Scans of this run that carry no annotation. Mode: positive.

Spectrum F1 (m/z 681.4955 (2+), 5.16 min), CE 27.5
strong, > 50 %	133.086
medium, 15–50 %	117.091, 177.113
weak, ≤ 15 %	97.006, 97.102, 102.068, 111.117, 113.060, 115.076, 121.123, 124.081, 125.133, 131.071, 134.089, 146.094, 149.118, 155.099, 161.118, 175.097, 199.126, 203.128, 219.123, 221.139, 239.148, 265.165, 283.175, 327.202

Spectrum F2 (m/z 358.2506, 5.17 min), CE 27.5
strong, > 50 %	91.055, 164.921
medium, 15–50 %	97.008, 149.024, 215.084, 222.879
weak, ≤ 15 %	59.050, 83.080, 86.065, 90.977, 96.922, 159.021, 188.136, 205.086, 232.909, 271.146, 272.131, 275.141, 289.931

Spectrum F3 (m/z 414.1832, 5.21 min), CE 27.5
strong, > 50 %	302.145
medium, 15–50 %	171.005, 189.016, 190.020, 301.141
weak, ≤ 15 %	63.910, 76.902, 80.948, 82.945, 88.113, 90.977, 97.008, 102.128, 156.869, 164.921, 172.009, 215.991, 235.173, 327.078, 343.171, 356.292, 369.125

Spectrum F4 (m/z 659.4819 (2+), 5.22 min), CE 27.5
strong, > 50 %	133.086
medium, 15–50 %	117.092, 177.112
weak, ≤ 15 %	97.007, 97.102, 102.068, 107.071, 111.117, 113.060, 121.123, 124.081, 131.071, 134.090, 146.094, 149.118, 155.099, 159.102, 161.118, 175.097, 178.116, 199.125, 199.628, 207.142, 221.139, 283.176, 327.202

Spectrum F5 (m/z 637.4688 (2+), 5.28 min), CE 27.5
strong, > 50 %	89.060, 133.086
medium, 15–50 %	177.112
weak, ≤ 15 %	90.064, 97.008, 97.102, 102.068, 107.071, 111.117, 113.060, 117.091, 124.081, 125.133, 131.071, 134.090, 146.094, 149.118, 155.099, 161.118, 175.097, 199.126, 221.139, 265.165, 283.175, 309.191, 327.202, 525.180, 581.244

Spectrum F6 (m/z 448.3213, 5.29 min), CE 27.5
strong, > 50 %	448.322
weak, ≤ 15 %	62.989, 72.040, 76.904, 79.880, 80.949, 87.938, 87.998, 90.977, 97.008, 105.854, 107.967, 128.954, 140.893, 158.965, 164.921, 169.107, 175.955, 185.081, 226.952, 243.942, 306.852, 430.311

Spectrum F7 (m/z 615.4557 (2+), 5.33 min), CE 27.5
strong, > 50 %	89.060, 133.086
medium, 15–50 %	85.102, 87.045, 149.118, 177.112
weak, ≤ 15 %	97.007, 97.102, 99.117, 102.068, 107.071, 111.117, 117.091, 121.123, 124.081, 131.071, 134.090, 146.094, 155.099, 161.117, 175.097, 199.126, 216.923, 221.139, 239.150, 265.164, 283.176, 327.201

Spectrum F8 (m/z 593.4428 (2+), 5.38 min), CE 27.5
strong, > 50 %	89.060, 133.086
medium, 15–50 %	87.045, 177.112
weak, ≤ 15 %	83.086, 85.102, 90.064, 91.058, 97.006, 97.102, 102.068, 107.071, 111.117, 113.060, 117.092, 121.123, 124.081, 131.071, 134.090, 146.094, 149.118, 155.099, 159.102, 161.117, 164.105, 175.097, 199.126, 221.139, 239.149, 253.836, 265.165, 283.176, 285.010, 327.201, 355.070, 547.778

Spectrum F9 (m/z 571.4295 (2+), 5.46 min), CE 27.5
strong, > 50 %	543.384
medium, 15–50 %	89.059, 133.085, 177.112, 515.317
weak, ≤ 15 %	85.101, 87.044, 89.062, 97.008, 97.101, 102.067, 107.070, 117.090, 124.080, 149.116, 164.103, 199.126, 221.139, 233.154, 283.174, 459.255, 461.305, 473.306, 487.320

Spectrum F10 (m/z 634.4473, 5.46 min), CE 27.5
strong, > 50 %	226.952, 543.384
medium, 15–50 %	90.977, 158.964, 571.379
weak, ≤ 15 %	52.079, 53.001, 97.008, 105.862, 216.923, 233.154, 292.956, 300.084, 362.866, 362.928, 431.257, 459.253, 473.307, 515.316

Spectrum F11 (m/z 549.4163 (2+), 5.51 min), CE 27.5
strong, > 50 %	89.060, 133.086
medium, 15–50 %	85.102, 177.112
weak, ≤ 15 %	80.055, 83.086, 87.045, 90.064, 97.007, 97.102, 99.117, 102.068, 107.071, 111.073, 111.117, 117.091, 121.123, 124.081, 131.071, 146.094, 149.117, 155.099, 158.964, 164.105, 168.107, 175.097, 178.116, 199.126, 221.139, 239.149, 243.152, 265.165, 283.175, 413.266, 643.849, 684.673

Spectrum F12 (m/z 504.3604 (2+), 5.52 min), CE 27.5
strong, > 50 %	232.908, 300.896, 347.177
medium, 15–50 %	164.921, 403.240, 407.236
weak, ≤ 15 %	77.840, 96.922, 97.007, 128.954, 138.978, 200.270, 213.332, 216.924, 242.926, 253.954, 291.115, 303.326, 337.256, 357.474, 366.589, 368.883, 391.797, 455.095, 459.302, 463.298, 469.081, 472.678, 519.360, 538.723, 644.701, 913.809

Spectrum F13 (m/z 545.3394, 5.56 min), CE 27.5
strong, > 50 %	363.172
medium, 15–50 %	65.939, 307.110, 419.235, 423.231
weak, ≤ 15 %	57.071, 97.005, 97.009, 227.047, 251.047, 272.944, 326.049, 367.166, 433.215, 475.299, 479.293, 489.277

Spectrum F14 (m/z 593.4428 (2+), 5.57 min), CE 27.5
strong, > 50 %	89.060, 133.086
medium, 15–50 %	87.045, 97.009, 177.112
weak, ≤ 15 %	85.102, 93.133, 97.005, 102.068, 107.071, 107.087, 113.290, 115.555, 116.748, 117.091, 131.071, 135.013, 144.944, 149.118, 156.493, 164.802, 174.910, 183.113, 203.010, 221.138, 248.775, 290.698, 395.071, 443.153, 553.457, 828.546, 954.174

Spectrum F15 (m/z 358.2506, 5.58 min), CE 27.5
strong, > 50 %	91.055, 164.921
medium, 15–50 %	97.007, 149.024, 215.084, 222.880, 232.908
weak, ≤ 15 %	85.081, 85.891, 96.922, 109.129, 159.021, 191.070, 275.140, 297.773, 304.312

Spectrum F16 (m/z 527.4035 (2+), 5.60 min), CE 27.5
strong, > 50 %	89.060, 133.086
medium, 15–50 %	149.118, 177.113
weak, ≤ 15 %	73.029, 73.066, 80.055, 85.102, 87.045, 90.064, 91.076, 97.008, 97.102, 99.117, 102.068, 107.071, 111.117, 117.092, 121.123, 124.081, 125.133, 131.071, 134.090, 146.094, 155.099, 164.105, 175.097, 178.116, 199.126, 221.139, 265.165, 283.176, 309.191, 327.202, 328.206, 757.901

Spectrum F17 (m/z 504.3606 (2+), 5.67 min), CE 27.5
strong, > 50 %	347.178, 403.240
medium, 15–50 %	232.908, 300.896, 407.235, 459.304, 463.298
weak, ≤ 15 %	97.007, 164.921, 291.115, 368.883, 504.362, 519.362

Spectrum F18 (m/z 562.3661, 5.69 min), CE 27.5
strong, > 50 %	232.908, 290.867, 300.896, 363.172
medium, 15–50 %	97.007, 102.128, 164.921, 222.879, 358.855, 419.235, 423.230, 433.214, 479.294, 489.277, 545.342, 549.803
weak, ≤ 15 %	96.922, 130.069, 156.023, 162.882, 232.919, 345.280, 387.048, 431.295, 475.298, 502.562

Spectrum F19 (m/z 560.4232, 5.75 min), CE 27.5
strong, > 50 %	102.128
weak, ≤ 15 %	59.009, 59.052, 60.082, 70.072, 85.111, 90.977, 94.857, 97.007, 104.956, 136.949, 220.935, 252.757, 288.923, 291.946, 401.169, 412.310, 424.661, 516.977

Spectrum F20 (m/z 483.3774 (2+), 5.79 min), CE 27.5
strong, > 50 %	89.060, 133.086
medium, 15–50 %	71.086, 177.113, 283.176
weak, ≤ 15 %	73.029, 80.055, 85.102, 87.045, 90.064, 90.977, 94.381, 97.006, 97.767, 102.068, 107.071, 121.123, 124.082, 129.097, 131.107, 134.089, 149.117, 155.099, 164.921, 168.683, 199.126, 221.138, 248.235, 265.166, 284.178, 309.190, 356.170, 442.302, 755.076, 929.475, 957.413

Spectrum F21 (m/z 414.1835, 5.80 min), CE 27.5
strong, > 50 %	301.141, 302.145
medium, 15–50 %	97.007, 171.006, 189.016, 190.020
weak, ≤ 15 %	66.890, 80.949, 88.113, 90.977, 96.887, 102.128, 172.009, 231.063, 290.707, 327.079, 369.126

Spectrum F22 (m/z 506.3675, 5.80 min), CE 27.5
strong, > 50 %	90.977, 97.008, 133.086, 348.180, 349.185, 405.247
medium, 15–50 %	73.062, 73.065, 80.949, 81.927, 88.113, 89.060, 98.920, 102.128, 138.087, 158.965, 232.908, 234.904, 277.797, 347.176, 364.291, 368.884, 375.871

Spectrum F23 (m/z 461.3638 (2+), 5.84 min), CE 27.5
strong, > 50 %	66.413, 89.060, 133.086, 349.183
medium, 15–50 %	71.086, 85.102, 87.045, 149.117, 177.113, 292.118, 293.121, 348.181, 405.246, 408.239, 409.241
weak, ≤ 15 %	66.411, 66.417, 73.065, 97.006, 102.068, 117.091, 120.921, 124.081, 130.087, 244.657, 284.748, 291.115, 353.181, 393.296, 406.365, 415.252, 424.196, 449.240, 770.299, 786.119, 806.509

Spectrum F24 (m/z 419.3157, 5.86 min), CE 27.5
strong, > 50 %	71.086
medium, 15–50 %	57.071, 85.102, 149.024
weak, ≤ 15 %	89.060, 97.006, 127.148, 147.998, 164.921, 167.034, 191.071, 209.081, 251.046, 307.110, 363.173

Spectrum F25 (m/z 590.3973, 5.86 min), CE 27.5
strong, > 50 %	363.172
medium, 15–50 %	97.006, 307.110, 419.235, 423.232, 433.214, 475.298, 479.293, 489.277, 545.340
weak, ≤ 15 %	97.010, 100.005, 103.883, 174.841, 192.108, 194.187, 221.764, 229.127, 229.158, 258.197, 332.870, 333.657, 471.267, 526.765, 535.355

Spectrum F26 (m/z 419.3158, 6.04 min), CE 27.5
strong, > 50 %	71.086
medium, 15–50 %	57.071, 85.102, 149.024
weak, ≤ 15 %	97.007, 164.921, 167.034, 191.070, 209.081, 251.047, 307.110, 363.173

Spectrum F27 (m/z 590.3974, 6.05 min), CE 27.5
strong, > 50 %	363.172
medium, 15–50 %	419.235, 423.230, 433.214, 489.277
weak, ≤ 15 %	57.070, 90.019, 97.006, 97.009, 103.937, 159.173, 180.891, 301.802, 307.110, 366.713, 367.168, 413.242, 415.205, 471.267, 475.299, 479.292, 545.341

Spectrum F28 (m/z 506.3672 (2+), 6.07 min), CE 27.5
strong, > 50 %	97.007, 405.246
medium, 15–50 %	80.948, 88.113, 90.977, 102.128, 128.954, 216.923, 229.043, 232.908, 234.893, 243.942, 300.896, 306.852, 348.180, 349.184, 409.242, 448.783, 465.306, 757.826
weak, ≤ 15 %	70.836, 72.750, 89.060, 98.919, 103.619, 107.967, 145.531, 158.049, 166.879, 197.529, 209.926, 422.178, 517.693, 522.927, 529.647, 534.666

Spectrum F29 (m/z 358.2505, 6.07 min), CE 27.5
strong, > 50 %	91.055, 164.921, 222.880
medium, 15–50 %	97.007, 149.024, 215.084
weak, ≤ 15 %	51.965, 73.919, 90.977, 96.923, 115.040, 128.928, 159.021, 185.971, 209.081, 232.908, 271.145, 275.141, 287.008, 333.972

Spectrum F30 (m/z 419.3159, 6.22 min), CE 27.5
strong, > 50 %	71.086, 85.102, 149.024
medium, 15–50 %	57.071
weak, ≤ 15 %	97.008, 164.921, 167.034, 191.071, 209.081, 307.110

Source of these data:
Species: Homo sapiens
Instrument: Thermo Q Exactive Orbitrap
Treatment: adipogenic differentiation cocktail
Method: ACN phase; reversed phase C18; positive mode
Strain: TERT-hWA
Time: day 0
Material: Adipocyte spheroids
Extract: ACN phase
Dataset: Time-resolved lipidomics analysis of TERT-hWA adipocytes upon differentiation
